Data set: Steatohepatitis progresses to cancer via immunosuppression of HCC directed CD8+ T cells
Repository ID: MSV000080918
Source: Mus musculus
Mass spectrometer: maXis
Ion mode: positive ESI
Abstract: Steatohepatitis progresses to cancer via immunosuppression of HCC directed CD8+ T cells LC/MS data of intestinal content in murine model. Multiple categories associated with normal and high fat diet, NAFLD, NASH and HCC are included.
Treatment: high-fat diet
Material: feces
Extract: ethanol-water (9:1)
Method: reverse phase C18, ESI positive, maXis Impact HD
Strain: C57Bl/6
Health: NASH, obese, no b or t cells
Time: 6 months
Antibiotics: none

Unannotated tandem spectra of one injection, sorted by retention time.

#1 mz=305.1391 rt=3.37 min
Mass  rel. int. [%]
305.136  90
303.123  17
303.012  7
301.969  6
299.871  7
258.188  6
258.123  5
253.775  6
244.187  5
241.123  5
237.262  7
220.068  7
217.124  6
189.090  6
184.098  5
181.107  30
180.104  100
169.116  6
162.068  5
159.123  6
154.131  5
138.044  5
131.087  5
125.137  5
121.092  6
111.116  6
111.050  8
93.073  5

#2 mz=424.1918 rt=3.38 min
Mass  rel. int. [%]
422.258  18
421.717  9
381.219  16
379.165  8
378.160  9
365.168  9
361.147  11
358.131  15
352.192  9
343.155  11
327.137  11
309.205  8
304.168  16
303.172  41
277.070  10
236.063  13
211.147  13
207.146  12
182.048  10
181.105  12
180.105  100
175.113  9
159.083  9
147.120  11
135.981  9
121.112  9
120.083  12
98.020  8

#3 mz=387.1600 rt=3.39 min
Mass  rel. int. [%]
306.190  7
305.188  26
304.175  7
303.171  24
181.106  11
180.103  100
120.081  5

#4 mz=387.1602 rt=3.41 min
Mass  rel. int. [%]
371.261  4
306.191  11
305.185  35
304.173  7
303.173  29
181.109  7
180.103  100
134.095  5
126.091  5
124.077  8
121.090  5
120.083  7

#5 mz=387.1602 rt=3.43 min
Mass  rel. int. [%]
385.214  5
385.170  5
385.143  8
307.192  5
306.193  7
305.190  41
303.178  7
180.104  100
138.090  7
134.094  9
120.078  6
86.097  11

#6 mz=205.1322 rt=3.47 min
Mass  rel. int. [%]
205.134  100
196.134  8
193.061  4
190.041  4
183.028  4
178.122  12
178.019  5
160.114  4
147.047  8
138.118  6

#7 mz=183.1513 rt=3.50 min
Mass  rel. int. [%]
183.151  95
159.972  7
157.144  8
156.139  100

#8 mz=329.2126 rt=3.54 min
Mass  rel. int. [%]
329.217  100
312.191  13
311.198  47
311.153  11
310.667  12
300.171  13
283.168  12
267.180  14
265.239  11
253.198  14
251.182  16
242.870  12
239.178  11
201.095  19
185.133  13
183.121  21
181.106  11
173.133  18
171.127  21
161.131  17
160.121  11
155.082  16
149.099  18
145.097  19
127.048  11
119.088  12
86.094  10
84.044  11

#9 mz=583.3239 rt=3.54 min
Mass  rel. int. [%]
583.328  100
581.327  10
580.314  10
575.280  8
558.249  13
542.284  7
529.347  8
413.221  17
410.214  7
356.215  8
329.178  7
325.655  8
283.126  8
282.124  24
261.089  8
258.115  8
256.152  9
226.130  8
215.124  9
200.116  10
185.072  15
169.141  7
165.100  9
153.106  8
136.076  11
129.101  10
120.077  9
110.070  8

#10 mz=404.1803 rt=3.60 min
Mass  rel. int. [%]
404.181  100
402.244  13
402.170  19
388.225  12
386.162  26
376.175  11
363.203  16
358.190  13
349.150  12
337.213  14
316.063  15
306.711  11
289.111  19
273.193  14
246.250  13
215.143  23
187.148  17
175.051  17
171.131  12
169.125  12
161.106  12
156.099  12
146.099  20
130.068  18
124.083  22
121.086  13
120.080  11
81.073  11

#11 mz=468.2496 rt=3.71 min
Mass  rel. int. [%]
468.254  86
466.215  10
461.267  9
458.811  8
458.773  14
450.278  9
441.174  10
431.311  9
406.653  8
394.293  9
377.160  9
345.177  19
344.175  100
309.226  8
295.150  8
286.177  8
285.169  11
283.064  9
271.136  9
269.130  9
226.145  11
212.134  9
211.141  13
198.099  9
161.005  10
159.097  8
133.084  8
131.089  16

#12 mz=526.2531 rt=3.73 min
Mass  rel. int. [%]
524.213  7
523.263  6
502.173  5
483.281  5
406.725  5
402.228  6
400.705  5
353.131  5
311.181  5
305.192  6
289.119  5
279.232  13
257.020  5
228.180  5
210.123  5
201.124  11
199.093  5
196.139  5
196.085  5
180.103  19
150.059  100
146.081  5
135.070  6
133.030  11
123.083  6
110.079  7
106.049  5
104.053  15

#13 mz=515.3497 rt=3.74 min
Mass  rel. int. [%]
515.348  100
513.619  2
513.241  2
512.352  2
512.230  1
506.298  1
497.280  1
495.999  2
478.264  2
471.365  2
471.332  2
470.328  12
469.216  2
443.233  1
434.272  1
431.181  2
421.249  2
400.218  1
337.208  1
324.228  2
281.200  2
277.222  1
263.068  1
229.156  3
213.123  2
211.148  2
143.114  2
116.072  2

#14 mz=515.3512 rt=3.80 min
Mass  rel. int. [%]
515.349  100
513.221  9
512.320  7
494.185  4
471.343  5
470.329  10
447.705  4
446.216  6
433.155  4
421.150  4
420.163  4
419.253  4
409.873  5
399.188  5
379.272  4
372.154  5
361.228  5
351.267  4
343.172  4
282.139  4
263.185  4
233.158  4
229.152  4
190.129  4
188.148  4
143.120  4
138.056  4
86.097  7

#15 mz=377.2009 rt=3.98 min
Mass  rel. int. [%]
375.215  10
375.185  16
355.203  15
332.144  9
329.148  8
295.230  31
277.217  100
259.207  17
189.115  13
179.145  42
172.108  8
171.105  12
168.144  8
163.111  14
161.134  13
158.108  9
147.118  14
137.131  10
137.061  8
133.102  13
133.087  18
131.089  9
126.047  8
107.086  14
101.064  8
99.082  24
93.069  10
78.928  8

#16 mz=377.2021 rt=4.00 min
Mass  rel. int. [%]
375.213  40
352.784  14
331.705  16
296.243  17
295.226  100
293.179  14
280.125  13
277.218  99
275.199  19
268.179  15
229.091  14
221.156  16
221.089  14
181.874  14
179.139  23
169.101  13
161.134  57
151.114  26
137.135  24
135.121  41
133.106  35
128.069  23
124.118  21
121.089  14
116.062  17
105.070  21
99.081  46
95.083  16

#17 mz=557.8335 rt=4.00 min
Mass  rel. int. [%]
557.835  100
556.254  11
555.863  31
555.360  27
555.283  9
554.246  7
551.308  9
549.821  31
549.324  57
547.346  12
546.843  27
538.335  9
518.222  8
276.151  9
271.145  8
254.144  11
251.083  7
232.132  9
222.140  7
221.142  12
215.136  7
210.116  16
188.101  12
177.113  28
166.091  7
133.086  35
102.068  9
89.060  42

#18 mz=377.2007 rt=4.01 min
Mass  rel. int. [%]
377.199  13
375.250  10
375.188  10
375.163  9
357.233  8
355.174  7
336.164  7
297.240  11
296.243  7
295.228  100
278.222  29
277.216  94
259.206  16
241.218  7
227.129  9
199.153  7
189.114  25
179.144  51
177.039  10
161.131  17
152.992  9
151.117  31
143.102  8
125.097  8
121.103  9
105.070  9
99.081  32
95.085  7

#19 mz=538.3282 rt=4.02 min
Mass  rel. int. [%]
536.374  27
536.333  26
536.282  16
536.244  24
535.373  69
535.270  21
517.370  15
513.245  16
502.257  22
501.362  16
487.324  18
323.119  15
265.173  60
243.151  31
221.138  75
203.114  16
199.128  74
177.111  63
166.087  18
155.103  41
150.060  30
148.005  65
133.086  100
129.101  23
124.082  41
104.055  15
102.067  48
89.058  46

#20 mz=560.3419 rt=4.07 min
Mass  rel. int. [%]
560.334  30
558.345  13
557.823  9
557.247  13
482.245  6
459.276  7
309.192  9
298.176  7
297.221  6
283.183  6
265.169  24
243.153  30
239.145  6
221.140  31
219.125  7
199.189  9
199.126  19
190.122  8
177.114  84
164.110  5
155.098  17
133.087  100
133.041  5
131.070  7
124.079  11
89.060  56
87.042  12
80.055  5

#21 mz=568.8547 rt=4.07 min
Mass  rel. int. [%]
568.858  35
567.335  12
560.844  13
553.201  8
552.210  12
549.333  9
536.219  7
534.187  11
515.313  9
353.216  9
339.719  8
309.190  8
283.179  9
254.155  7
232.132  15
221.139  17
210.112  14
188.102  12
177.114  56
166.088  11
159.116  10
133.088  100
131.083  10
124.083  9
117.090  10
107.088  7
90.064  7
89.060  79

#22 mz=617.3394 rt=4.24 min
Mass  rel. int. [%]
617.333  100
615.322  16
615.246  9
614.340  10
614.318  8
612.891  6
556.816  6
538.390  7
537.387  19
521.391  7
520.379  21
519.380  99
502.361  10
501.367  18
501.246  8
492.248  35
484.366  7
483.359  17
367.176  9
327.169  7
315.168  8
313.150  9
202.085  13
190.084  16
166.094  7
133.085  17
129.105  10
89.059  8

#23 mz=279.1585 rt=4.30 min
Mass  rel. int. [%]
279.157  100
277.221  8
273.164  6
263.170  6
260.134  4
259.117  5
257.075  4
257.016  4
251.183  5
242.126  4
240.108  5
236.115  4
230.111  4
219.060  4
217.155  12
208.123  7
207.177  4
207.078  4
199.125  4
193.102  4
191.187  4
189.167  5
167.024  4
162.038  5
155.088  4
125.096  4
95.046  5
86.094  4

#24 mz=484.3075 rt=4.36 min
Mass  rel. int. [%]
484.307  100
482.263  44
481.927  52
387.255  21
370.251  11
369.245  45
351.232  15
333.222  7
311.201  6
298.173  6
279.824  5
254.149  6
233.155  5
232.131  7
227.149  5
221.139  6
210.122  9
209.133  12
188.105  11
183.117  5
177.112  11
168.101  5
166.092  20
145.103  6
144.078  9
133.087  22
102.066  5
89.060  22

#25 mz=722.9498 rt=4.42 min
Mass  rel. int. [%]
722.949  61
515.825  6
485.216  6
473.289  8
471.802  10
320.188  12
317.709  11
309.192  10
295.697  10
276.160  16
265.165  11
232.134  6
230.242  6
221.138  22
210.117  9
204.126  6
188.107  8
178.118  7
177.116  49
175.096  9
166.094  6
144.079  12
133.087  100
133.053  7
131.075  8
117.091  15
90.062  6
89.060  44

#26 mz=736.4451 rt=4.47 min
Mass  rel. int. [%]
734.930  22
734.435  100
734.341  13
733.930  63
733.440  22
732.885  17
716.396  15
667.529  13
613.312  12
547.344  20
477.203  14
353.217  14
309.703  17
287.186  29
283.174  22
280.122  13
273.105  18
265.168  21
243.151  53
222.137  14
221.139  38
180.103  15
177.115  58
133.088  92
129.103  19
111.072  15
89.059  61
80.053  30

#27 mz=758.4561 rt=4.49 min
Mass  rel. int. [%]
756.948  48
756.452  59
755.953  100
755.827  10
755.410  12
754.994  8
747.432  11
616.797  7
546.136  7
529.326  9
484.306  7
409.223  9
353.216  11
350.191  8
309.205  9
265.170  11
256.052  7
221.141  22
199.132  15
196.087  11
177.111  31
144.080  8
134.095  8
133.087  95
131.074  7
124.083  11
102.070  7
89.058  21

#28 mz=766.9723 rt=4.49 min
Mass  rel. int. [%]
766.970  49
763.922  12
763.437  10
759.477  12
758.451  10
756.650  10
747.470  11
570.322  11
444.295  10
397.249  12
391.283  12
371.225  10
364.212  15
353.203  14
305.188  10
277.218  19
254.146  15
252.168  10
232.132  10
222.151  10
221.145  24
188.105  29
180.102  16
177.116  44
166.091  14
144.078  23
133.087  100
89.059  78

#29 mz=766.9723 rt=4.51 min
Mass  rel. int. [%]
766.973  97
765.428  14
764.419  13
763.425  18
759.463  17
655.693  13
585.139  14
527.201  12
430.249  12
358.142  13
353.265  13
321.222  15
295.690  17
284.213  13
282.081  13
277.223  27
265.173  18
243.066  18
225.089  15
221.146  22
199.127  13
180.104  27
177.113  85
175.096  24
166.088  19
133.086  100
117.098  12
89.059  67

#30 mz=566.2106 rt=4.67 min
Mass  rel. int. [%]
545.199  13
544.195  18
543.195  100
526.200  5
525.184  16
463.239  18
447.241  6
446.230  10
445.227  55
428.219  9
427.218  33
411.214  6
409.206  14
371.267  7
265.168  6
243.152  7
221.139  13
199.126  15
177.114  28
155.101  15
146.095  6
133.086  38
131.069  5
124.082  11
102.068  14
90.064  5
89.059  34
80.054  10

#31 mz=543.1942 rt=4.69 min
Mass  rel. int. [%]
543.189  99
541.154  22
535.197  17
527.203  52
525.173  38
498.510  16
463.242  36
461.204  16
446.235  52
445.228  100
429.223  18
427.287  33
427.212  32
411.214  34
409.182  40
407.176  23
384.224  19
379.276  16
371.259  37
353.250  19
339.173  20
285.147  16
195.119  23
183.120  22
171.118  21
161.097  18
155.083  26
118.089  20

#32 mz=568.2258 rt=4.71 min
Mass  rel. int. [%]
547.204  10
546.214  18
545.210  100
544.202  9
543.194  24
529.197  9
528.201  17
527.200  64
525.177  4
509.185  8
491.184  12
465.251  15
448.249  10
447.243  37
445.227  24
430.238  8
429.232  38
427.216  10
412.225  12
411.222  78
409.202  7
393.211  31
373.274  7
355.260  7
199.129  4

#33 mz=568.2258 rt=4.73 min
Mass  rel. int. [%]
547.212  7
546.217  16
545.211  100
543.186  13
529.199  5
528.200  13
527.200  62
509.187  9
465.256  16
448.246  9
447.243  28
445.229  12
430.237  6
429.233  38
427.219  10
412.226  13
411.222  54
394.221  4
393.213  30
391.290  5
373.279  7
355.264  4

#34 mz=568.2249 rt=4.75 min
Mass  rel. int. [%]
547.203  6
546.215  19
545.209  100
543.195  14
528.203  18
527.199  80
509.183  10
491.183  5
466.253  4
465.249  11
448.246  9
447.243  29
445.227  9
430.234  7
429.230  41
427.213  4
412.224  17
411.222  59
394.214  9
393.214  21
391.199  4
373.275  6

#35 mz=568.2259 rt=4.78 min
Mass  rel. int. [%]
547.213  11
546.212  16
545.210  100
529.205  5
528.200  14
527.200  55
509.185  10
491.177  4
465.251  10
448.247  7
447.245  19
430.237  9
429.232  33
412.226  13
411.222  47
393.208  17

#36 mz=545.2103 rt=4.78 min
Mass  rel. int. [%]
545.208  100
543.214  11
543.176  12
528.201  17
527.204  60
517.005  10
509.183  11
492.175  10
491.193  13
478.726  12
463.216  10
448.249  14
447.249  18
430.234  16
429.298  30
429.235  25
428.184  9
427.290  21
413.216  12
411.295  10
411.224  23
393.214  10
391.280  15
373.281  18
373.257  11
355.263  31
265.172  10
195.138  10

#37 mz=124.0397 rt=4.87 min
Mass  rel. int. [%]
124.039  100
96.044  3

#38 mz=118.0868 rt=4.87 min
Mass  rel. int. [%]
118.087  100
97.650  14

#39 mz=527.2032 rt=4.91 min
Mass  rel. int. [%]
527.205  100
518.684  18
509.184  59
508.345  26
507.367  21
465.254  20
450.884  26
447.243  34
435.349  20
429.235  97
415.314  30
413.269  30
412.224  44
411.955  24
411.224  81
393.212  46
356.281  40
355.263  46
287.163  22
221.139  28
199.124  29
183.116  32
177.112  41
133.087  71
124.078  26
118.087  22
117.093  22
89.057  76

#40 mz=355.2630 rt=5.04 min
Mass  rel. int. [%]
355.258  100
353.237  54
336.238  10
335.220  13
323.085  12
319.237  16
255.098  11
241.170  13
228.181  10
223.153  11
222.158  11
215.177  10
213.165  20
196.121  13
188.155  10
185.136  15
179.140  10
177.127  16
157.102  40
139.073  11
135.115  12
134.103  11
131.087  10
126.095  18
122.061  15
120.089  12
120.008  10
107.087  10

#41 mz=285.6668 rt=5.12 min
Mass  rel. int. [%]
284.156  8
284.100  8
283.162  31
274.164  13
272.156  57
272.120  13
263.150  18
260.147  76
257.110  8
253.138  10
251.151  12
251.096  9
245.142  11
242.137  45
239.090  8
236.138  11
233.134  48
224.127  100
220.127  12
215.117  20
207.114  21
206.117  29
203.103  11
197.109  18
178.101  11
164.079  9
159.118  17
128.064  10

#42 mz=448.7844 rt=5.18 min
Mass  rel. int. [%]
447.241  91
432.327  25
431.319  100
429.304  25
429.228  44
419.764  27
419.271  22
414.313  19
413.308  68
411.221  25
410.263  43
401.252  24
399.219  25
395.290  42
393.228  21
374.286  22
373.275  42
356.267  25
355.263  59
353.251  55
273.220  21
271.208  31
253.200  37
225.166  19
199.154  20
175.148  20
159.119  33
99.083  20

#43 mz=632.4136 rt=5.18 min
Mass  rel. int. [%]
632.415  100
630.412  12
623.409  13
614.905  22
465.257  26
448.246  12
447.239  72
445.239  13
435.243  11
430.241  23
429.225  31
427.266  18
411.229  17
392.301  14
373.276  69
356.262  13
355.265  72
347.130  11
287.115  10
279.213  10
255.225  14
228.067  10
221.144  14
213.171  14
201.166  10
173.138  12
161.133  11
159.119  20

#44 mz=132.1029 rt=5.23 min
Mass  rel. int. [%]
132.104  98
113.964  10
112.029  5
90.943  5
86.096  100

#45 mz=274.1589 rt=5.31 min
Mass  rel. int. [%]
272.159  48
263.157  22
261.157  13
260.145  18
257.163  13
256.158  15
255.218  13
255.114  13
251.142  22
246.149  11
245.140  24
243.116  15
239.065  18
233.129  25
232.110  12
227.136  13
227.060  12
224.128  100
215.124  28
212.113  13
195.142  22
183.086  14
176.068  11
159.121  15
146.105  12
119.083  12
106.920  12
81.068  12

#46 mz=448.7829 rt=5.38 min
Mass  rel. int. [%]
447.242  79
446.782  52
446.280  100
446.227  9
437.787  25
437.269  50
431.309  11
430.231  22
429.278  17
429.231  19
428.268  15
425.193  9
419.764  10
419.267  24
411.221  9
410.264  17
401.249  10
373.272  8
371.260  13
356.279  10
355.262  27
289.194  8
161.848  9
152.045  8
149.059  9
133.098  9
133.070  10
119.085  15

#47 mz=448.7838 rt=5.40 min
Mass  rel. int. [%]
448.787  19
447.239  86
446.779  34
446.283  100
441.928  12
438.288  17
437.782  33
437.283  31
436.772  21
431.302  14
430.232  21
429.233  44
428.275  12
420.240  13
419.269  18
411.212  21
410.755  19
410.277  16
355.271  38
297.187  14
271.204  13
212.155  12
199.156  23
188.105  15
160.123  15
159.118  16
157.102  17
131.087  15

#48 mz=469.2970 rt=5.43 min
Mass  rel. int. [%]
466.260  13
465.256  19
457.788  16
449.298  9
448.783  11
448.288  15
448.245  33
447.241  53
446.784  52
446.279  100
445.782  20
445.270  14
438.285  10
437.279  51
436.266  18
432.270  8
431.277  16
430.247  9
429.262  28
427.266  9
419.269  15
417.237  7
413.305  8
371.261  15
356.272  8
355.256  14
261.179  8
131.088  9

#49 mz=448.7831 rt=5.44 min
Mass  rel. int. [%]
447.244  100
446.866  14
446.781  17
446.278  88
445.771  20
445.276  32
437.275  40
429.309  13
429.257  18
427.682  13
419.263  28
412.219  17
411.288  18
411.220  21
410.265  17
400.948  14
393.275  14
393.214  16
355.266  29
302.185  12
241.199  12
236.181  13
213.168  14
181.074  13
147.120  13
133.106  22
133.066  17
93.072  12

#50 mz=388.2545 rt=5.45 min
Mass  rel. int. [%]
388.253  47
386.198  7
373.276  72
372.227  14
371.258  18
371.227  20
356.272  10
355.265  100
354.251  7
353.249  15
337.255  18
275.203  11
273.191  7
255.212  8
203.186  7
195.139  8
187.148  9
185.137  13
177.133  10
173.131  9
170.111  7
163.111  7
161.138  8
159.119  15
133.105  7
121.100  8
119.089  11
109.099  8

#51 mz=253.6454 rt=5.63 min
Mass  rel. int. [%]
244.132  37
242.856  14
242.128  23
241.099  13
239.097  20
233.090  26
227.127  13
225.133  19
225.098  16
224.172  18
224.128  100
223.118  29
221.086  13
215.121  32
206.115  34
205.115  18
199.070  22
197.103  26
187.104  14
176.082  13
163.073  15
156.101  14
156.064  16
148.068  23
145.055  16
144.097  19
130.077  12
105.073  19
